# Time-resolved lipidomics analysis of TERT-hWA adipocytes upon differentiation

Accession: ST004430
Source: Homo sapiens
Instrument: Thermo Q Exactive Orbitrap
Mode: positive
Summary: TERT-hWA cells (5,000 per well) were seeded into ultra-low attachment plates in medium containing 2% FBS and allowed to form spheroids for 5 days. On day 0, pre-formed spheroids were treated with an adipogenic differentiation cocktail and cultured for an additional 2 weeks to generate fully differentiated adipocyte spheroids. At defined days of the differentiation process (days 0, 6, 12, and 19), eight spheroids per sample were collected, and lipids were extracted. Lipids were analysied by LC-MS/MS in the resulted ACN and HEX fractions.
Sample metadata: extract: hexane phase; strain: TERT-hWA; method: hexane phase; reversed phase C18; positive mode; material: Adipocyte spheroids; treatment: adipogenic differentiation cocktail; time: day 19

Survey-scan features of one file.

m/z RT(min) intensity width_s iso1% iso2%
511.3772 8.76 5.1e4 38 - -
356.3528 8.76 2.3e4 16 - -
422.3423 8.80 2.6e5 11 31 -
383.3315 8.80 7.2e4 16 - -
481.4738 8.80 5.6e4 25 - -
526.5321 8.80 3.5e4 19 - -
431.2381 8.80 2.5e4 35 - -
268.1548 8.80 2.3e4 41 - -
328.2486 8.85 2.3e4 30 - -
489.3949 8.89 4.7e4 38 - -
304.2124 8.89 2.4e4 57 - -
480.1590 8.89 2.2e4 22 - -
552.7897 8.94 2.6e4 16 - -
385.1542 8.94 2.4e4 19 - -
267.2320 8.94 2.4e4 16 - -
280.2485 8.94 2.4e4 25 - -
400.2336 8.98 2.2e4 30 - -
337.2350 8.98 2.2e4 41 - -
777.8133 9.03 2.5e4 38 - -
565.8192 9.03 2.4e4 33 - -
320.2437 9.03 2.1e4 19 - -
952.3026 9.07 1.3e5 11 93 77
708.5128 9.07 3.7e4 14 - -
691.4860 9.07 3.6e4 11 - -
482.2883 9.07 3.4e4 186 - -
652.4501 9.12 2.8e5 11 45 -
607.3923 9.12 1.4e5 11 - -
624.4187 9.12 1.2e5 11 - -
629.3733 9.12 1.0e5 16 - -
713.4575 9.12 4.8e4 43 52 -
261.2427 9.12 4.1e4 366 - -
381.3416 9.12 2.7e4 24 - -
271.1530 9.12 2.4e4 46 - -
504.4996 9.16 7.2e4 16 - -
326.2687 9.16 2.4e4 27 - -
586.4414 9.21 1.4e5 11 - -
631.4972 9.21 1.3e5 11 - -
533.4186 9.21 8.9e4 13 - -
274.1715 9.21 2.3e4 24 - -
575.4083 9.25 1.6e5 11 - -
503.4103 9.25 4.6e4 32 - -
544.4581 9.30 1.9e5 16 35 -
588.4058 9.30 1.3e5 11 - -
572.4891 9.30 9.7e4 16 32 -
609.3352 9.30 9.2e4 11 - -
593.3608 9.30 8.8e4 11 - -
820.1690 9.30 7.6e4 19 68 83
548.4686 9.30 4.0e4 48 - -
256.8509 9.30 3.1e4 40 - -
288.2536 9.30 2.9e4 46 - -
282.1917 9.30 2.1e4 35 - -
592.4582 9.34 2.5e5 11 - -
710.4917 9.34 1.9e5 11 - -
715.4468 9.34 1.5e5 11 - -
585.3561 9.34 1.2e5 11 - -
525.3927 9.34 5.8e4 32 - -
565.3877 9.34 5.6e4 19 - -
259.2056 9.34 3.4e4 183 - -
305.2527 9.34 3.2e4 145 - -
371.1014 9.34 2.8e4 35 - -
259.1234 9.34 2.5e4 70 - -
322.2955 9.39 2.3e4 48 - -
728.2666 9.43 1.4e5 11 64 47
352.1031 9.43 2.9e4 156 - -
640.5881 9.48 4.3e4 24 - -
287.1546 9.48 2.7e4 24 - -
672.7780 9.52 4.0e4 363 - -
257.0999 9.52 3.2e4 27 - -
295.1520 9.52 2.8e4 29 - -
294.2642 9.52 2.6e4 43 - -
534.8647 9.52 2.4e4 19 - -
433.3652 9.52 2.4e4 19 - -
544.8938 9.52 2.2e4 16 - -
255.0590 9.57 2.4e5 188 - -
365.3461 9.57 2.1e4 16 - -
271.0331 9.61 8.2e4 167 - -
699.7972 9.61 2.6e4 64 - -
432.2815 9.61 2.5e4 59 - -
565.8195 9.61 2.3e4 21 - -
337.3146 9.65 2.1e4 29 - -
271.2271 9.70 2.9e4 62 - -
307.8570 9.70 2.6e4 19 - -
375.0669 9.70 2.6e4 43 - -
267.2320 9.70 2.3e4 21 - -
640.8350 9.70 2.2e4 16 - -
283.1904 9.74 2.5e4 43 - -
256.0624 9.74 2.4e4 27 - -
517.4262 9.79 2.0e5 37 35 -
555.3820 9.79 5.5e4 35 - -
283.2260 9.79 3.7e4 145 - -
266.1392 9.79 2.3e4 27 - -
385.3470 9.83 5.2e4 11 - -
820.7785 9.83 3.2e4 59 - -
466.8776 9.83 2.6e4 46 - -
360.8510 9.83 2.4e4 30 - -
294.2279 9.83 2.3e4 24 - -
539.4081 9.88 2.2e5 37 41 -
299.1469 9.88 4.1e4 183 - -
253.2162 9.88 3.2e4 196 - -
468.8907 9.88 2.7e4 102 - -
562.4840 9.92 1.6e5 37 40 -
460.4732 9.92 6.2e4 22 - -
269.0746 9.92 5.3e4 395 - -
348.9905 9.92 3.9e4 172 - -
340.9308 9.92 3.8e4 337 - -
346.2228 9.92 3.4e4 191 - -
580.4945 9.92 3.1e4 24 - -
472.4371 9.92 2.4e4 19 - -
692.4813 9.97 1.5e5 14 - -
647.4234 9.97 9.2e4 24 43 -
596.4896 9.97 6.4e4 19 - -
601.4443 9.97 5.3e4 22 - -
519.4394 9.97 5.1e4 43 - -
271.1155 9.97 4.2e4 287 - -
624.5211 9.97 3.8e4 11 - -
337.2352 9.97 3.2e4 64 - -
719.8548 9.97 3.0e4 113 - -
452.3371 9.97 2.5e4 45 - -
327.1418 9.97 2.4e4 19 - -
514.3087 10.01 2.2e5 11 38 -
399.1785 10.01 3.2e4 159 - -
381.3413 10.01 2.9e4 67 - -
479.3946 10.01 2.6e4 19 - -
954.7579 10.01 2.4e4 30 - -
310.2009 10.01 2.3e4 32 - -
392.7962 10.01 2.2e4 35 - -
1026.3215 10.06 7.3e4 11 - -
1028.3207 10.06 7.0e4 11 - -
293.2101 10.06 2.4e4 32 - -
384.2080 10.10 4.3e4 234 - -
349.0605 10.10 3.4e4 159 - -
283.9733 10.10 2.6e4 148 - -
385.2353 10.15 3.2e4 159 - -
267.1207 10.15 3.1e4 186 - -
278.2694 10.15 2.9e4 148 - -
703.5467 10.15 2.7e4 22 - -
398.8898 10.15 2.6e4 70 - -
265.1426 10.15 2.2e4 40 - -
554.5629 10.19 2.3e5 19 35 -
531.4867 10.19 2.2e5 19 37 -
251.1278 10.19 3.4e4 279 - -
371.8850 10.19 3.0e4 220 - -
571.3791 10.24 1.6e5 13 - -
616.4371 10.24 1.1e5 11 - -
434.7809 10.24 2.9e4 43 - -
362.2164 10.24 2.5e4 19 - -
309.2039 10.28 6.4e4 175 - -
425.2153 10.28 5.6e4 285 - -
514.4839 10.28 3.6e4 32 - -
631.8095 10.28 3.2e4 202 - -
335.2213 10.28 3.2e4 186 - -
252.9975 10.28 3.2e4 151 - -
542.5152 10.28 3.1e4 35 - -
295.1518 10.28 2.5e4 13 - -
658.5198 10.33 2.1e5 11 54 -
630.4891 10.33 8.8e4 13 - -
569.3987 10.33 8.4e4 30 - -
736.6096 10.33 6.3e4 16 - -
293.1733 10.33 3.5e4 342 - -
548.5053 10.33 3.4e4 43 - -
294.2641 10.33 3.4e4 13 - -
497.3975 10.37 1.4e5 13 38 -
490.4264 10.37 1.3e5 19 37 -
492.4423 10.37 1.1e5 16 - -
518.4578 10.37 8.6e4 13 36 -
895.1881 10.37 7.4e4 16 66 -
696.5779 10.37 7.3e4 11 - -
894.1875 10.37 6.5e4 19 - -
562.5412 10.37 3.8e4 13 - -
422.2905 10.37 3.2e4 186 - -
762.8210 10.37 3.2e4 132 - -
391.1078 10.37 3.0e4 145 - -
313.2357 10.37 2.9e4 64 - -
366.2642 10.37 2.7e4 21 - -
383.2045 10.41 2.3e5 298 - -
862.2519 10.41 2.2e5 13 86 67
560.4229 10.41 3.7e4 59 - -
352.2485 10.41 3.1e4 124 - -
283.1514 10.41 3.0e4 153 - -
472.4369 10.41 2.4e4 19 - -
269.1364 10.46 4.8e4 191 - -
556.5304 10.46 4.2e4 11 - -
567.4393 10.46 4.0e4 11 - -
896.7982 10.46 3.7e4 172 - -
429.2615 10.46 3.7e4 164 - -
295.2267 10.46 3.6e4 279 - -
545.4579 10.50 5.0e4 46 - -
394.3019 10.50 4.9e4 186 - -
311.2573 10.55 1.5e5 13 - -
709.8259 10.55 3.9e4 169 - -
563.4680 10.59 1.4e5 11 - -
708.5940 10.59 1.1e5 19 - -
547.4718 10.59 9.6e4 11 - -
388.2546 10.59 5.3e4 452 - -
436.8577 10.59 4.7e4 261 - -
261.1311 10.59 3.8e4 64 - -
260.1940 10.59 3.1e4 94 - -
745.4913 10.64 2.4e5 16 62 -
721.5082 10.64 2.2e5 16 - -
821.4106 10.64 2.1e5 14 53 -
743.3914 10.64 2.0e5 11 37 -
777.5682 10.64 1.6e5 16 - -
784.5258 10.64 1.6e5 16 55 -
796.5267 10.64 1.3e5 16 - -
974.8080 10.64 9.7e4 14 - -
889.3958 10.64 9.6e4 14 - -
706.4941 10.64 9.0e4 14 - -
947.3535 10.64 8.6e4 11 - -
780.6354 10.64 8.0e4 22 - -
528.4988 10.64 6.5e4 51 - -
443.3346 10.64 6.0e4 11 - -
572.4883 10.64 5.1e4 51 - -
439.8722 10.64 4.3e4 247 - -
285.2427 10.64 4.2e4 132 - -
607.3927 10.68 2.4e5 16 - -
663.5294 10.68 2.0e5 11 - -
680.5583 10.68 1.7e5 14 - -
685.3740 10.68 1.4e5 16 - -
797.5654 10.68 1.3e5 19 - -
648.4281 10.68 8.8e4 11 - -
708.6123 10.68 8.3e4 14 - -
749.5384 10.68 8.3e4 14 - -
580.4942 10.68 7.5e4 22 - -
299.2580 10.68 7.0e4 27 - -
702.5368 10.68 6.7e4 65 - -
752.7910 10.68 6.3e4 439 - -
421.8889 10.68 4.6e4 97 - -
272.9446 10.68 4.6e4 517 - -
562.8185 10.68 4.0e4 439 - -
819.5303 10.73 2.5e5 22 65 -
1075.7128 10.73 2.0e5 22 68 -
796.5635 10.73 1.6e5 19 - -
638.2167 10.73 6.6e4 11 - -
489.3949 10.73 5.7e4 13 - -
606.7874 10.73 5.3e4 527 - -
877.5691 10.73 4.8e4 16 - -
674.7751 10.73 4.7e4 475 - -
291.8718 10.73 3.6e4 89 - -
608.5261 10.77 1.4e5 27 - -
670.1505 10.77 8.4e4 22 - -
671.1530 10.77 7.3e4 11 - -
835.5239 10.77 6.1e4 22 - -
310.9131 10.77 4.9e4 476 - -
393.2873 10.77 4.6e4 51 - -
557.4461 10.77 4.5e4 57 - -
668.6200 10.82 5.2e4 35 - -
964.7856 10.82 3.3e4 83 - -
629.4557 10.91 1.2e5 14 - -
613.4813 10.91 9.7e4 27 - -
533.4544 10.91 5.9e4 16 - -
609.5286 10.91 5.3e4 35 - -
567.4397 10.91 3.6e4 24 - -
906.8261 10.91 3.3e4 49 - -
283.2260 10.91 3.3e4 62 - -
283.9731 10.91 2.9e4 32 - -
572.8476 10.96 3.5e4 43 - -
468.8908 10.96 3.2e4 67 - -
280.0969 10.96 3.0e4 27 - -
567.8921 10.96 2.9e4 38 - -
278.2692 11.00 3.6e4 65 - -
550.2183 11.04 2.8e5 13 43 -
518.5151 11.04 7.2e4 19 - -
513.3714 11.04 5.8e4 62 - -
576.5570 11.04 5.3e4 13 - -
820.7782 11.04 3.7e4 46 - -
553.3698 11.09 1.6e5 13 - -
429.8438 11.09 3.4e4 121 - -
406.3296 11.09 3.2e4 40 - -
265.1801 11.09 3.0e4 32 - -
348.8254 11.09 3.0e4 48 - -
392.3736 11.09 2.8e4 32 - -
626.5360 11.14 2.0e5 30 41 -
619.4344 11.14 1.5e5 30 45 -
258.2066 11.14 3.2e4 57 - -
553.1983 11.14 2.8e4 24 - -
358.2507 11.18 2.2e5 391 - -
585.4493 11.18 6.6e4 51 - -
276.2172 11.18 3.3e4 102 - -
385.2352 11.18 2.8e4 30 - -
302.2326 11.18 2.6e4 22 - -
591.4021 11.22 3.1e4 48 - -
326.2687 11.22 2.9e4 38 - -
764.6377 11.27 5.1e4 16 - -
494.8307 11.27 4.4e4 145 - -
497.8311 11.27 2.7e4 24 - -
741.5650 11.31 1.0e5 19 44 -
736.6096 11.31 1.0e5 19 51 -
757.5384 11.31 4.5e4 11 - -
482.2881 11.31 3.4e4 51 - -
346.2226 11.31 3.2e4 62 - -
290.1962 11.31 3.1e4 62 - -
283.1511 11.31 3.1e4 24 - -
715.5494 11.36 8.8e4 27 68 -
520.4737 11.36 5.6e4 11 - -
360.3111 11.36 3.1e4 35 - -
389.3463 11.36 3.1e4 21 - -
710.5929 11.40 7.0e4 27 50 -
738.6247 11.40 5.5e4 22 - -
638.5367 11.40 3.1e4 16 - -
408.3111 11.40 3.1e4 16 - -
643.4920 11.45 6.9e4 16 - -
417.3776 11.45 4.8e4 183 - -
322.2954 11.45 2.6e4 22 - -
255.0589 11.49 2.3e5 124 - -
793.5090 11.49 6.1e4 13 - -
969.2075 11.49 5.8e4 19 86 -
968.2065 11.49 5.3e4 24 - -
444.2875 11.49 2.9e4 16 - -
763.5548 11.49 2.9e4 19 - -
650.5362 11.54 1.8e5 13 42 -
936.2710 11.54 1.7e5 13 87 68
655.4921 11.54 1.4e5 13 - -
671.4660 11.54 6.3e4 11 - -
678.5673 11.54 5.7e4 13 - -
634.5412 11.54 4.4e4 11 - -
639.4974 11.54 3.6e4 11 - -
271.0329 11.58 7.9e4 121 - -
257.0997 11.58 3.2e4 43 - -
385.1538 11.58 3.0e4 19 - -
767.7836 11.58 2.5e4 27 - -
538.8002 11.63 6.2e4 533 - -
316.2121 11.67 4.3e4 89 - -
416.8128 11.67 3.2e4 16 - -
400.2334 11.67 3.2e4 24 - -
283.1508 11.67 3.1e4 11 - -
265.1421 11.67 2.7e4 19 - -
624.6406 11.72 2.7e5 16 45 -
568.5782 11.72 2.3e5 16 39 -
610.6248 11.72 1.9e5 16 40 -
1096.0460 11.72 1.6e5 13 75 -
596.6093 11.72 1.2e5 16 - -
559.4731 11.72 4.8e4 13 - -
283.1755 11.72 3.2e4 70 - -
372.0662 11.76 2.1e5 191 - -
675.5173 11.76 9.6e4 16 - -
537.5789 11.76 9.2e4 16 - -
670.5622 11.76 8.5e4 13 - -
308.2071 11.76 4.4e4 97 - -
742.7619 11.76 3.9e4 43 - -
294.1917 11.76 3.3e4 97 - -
389.3462 11.76 3.1e4 35 - -
532.5306 11.80 7.3e4 21 - -
637.4593 11.80 5.8e4 19 - -
702.5364 11.80 4.2e4 46 - -
974.8123 11.80 3.5e4 21 - -
289.1412 11.80 2.8e4 24 - -
660.5346 11.85 1.9e5 11 46 -
653.4334 11.85 1.5e5 11 - -
712.2343 11.85 1.4e5 11 60 40
269.0745 11.85 5.6e4 121 - -
301.1617 11.85 3.7e4 48 - -
406.3294 11.85 3.3e4 19 - -
638.5721 11.89 2.4e5 13 39 -
683.4857 11.89 6.7e4 16 - -
339.2889 11.89 5.9e4 13 - -
448.2912 11.89 5.0e4 113 - -
352.2333 11.89 4.3e4 121 - -
391.1075 11.89 4.1e4 86 - -
480.3536 11.89 3.9e4 105 - -
381.3410 11.89 3.7e4 94 - -
334.2226 11.89 3.4e4 59 - -
727.4692 11.94 2.8e5 13 57 -
743.4438 11.94 1.3e5 11 53 -
549.4874 11.99 1.9e5 14 38 -
751.5498 11.99 1.7e5 11 - -
311.2572 11.99 1.6e5 19 - -
406.2804 11.99 1.1e5 361 - -
474.4887 11.99 7.2e4 16 - -
567.4990 11.99 6.1e4 11 - -
980.7609 11.99 5.4e4 11 - -
378.3580 11.99 4.3e4 196 - -
286.2015 11.99 3.9e4 32 - -
567.8919 11.99 3.3e4 24 - -
504.3609 12.03 2.2e5 329 - -
558.5100 12.03 1.9e5 14 - -
313.2735 12.03 1.7e5 16 - -
657.4675 12.03 1.5e5 11 - -
334.3316 12.03 6.5e4 383 - -
385.2351 12.03 3.6e4 32 - -
371.8848 12.03 3.5e4 19 - -
260.1939 12.03 3.5e4 46 - -
313.2355 12.03 3.3e4 64 - -
415.1863 12.03 3.2e4 75 - -
717.3873 12.07 2.6e5 14 49 -
374.0632 12.07 2.0e5 190 - -
579.4402 12.07 1.1e5 11 - -
285.2426 12.07 4.4e4 91 - -
303.2896 12.07 3.5e4 14 - -
267.1206 12.07 3.5e4 105 - -
283.1513 12.07 3.5e4 30 - -
352.2483 12.12 3.5e4 30 - -
641.5124 12.17 1.0e5 21 47 -
636.5569 12.17 7.0e4 24 - -
359.2541 12.17 5.4e4 188 - -
436.8573 12.17 3.5e4 24 - -
450.3581 12.21 4.1e4 83 - -
763.5545 12.21 3.5e4 37 - -
439.8722 12.25 3.4e4 27 - -
257.0996 12.30 3.7e4 46 - -
513.3716 12.30 3.5e4 13 - -
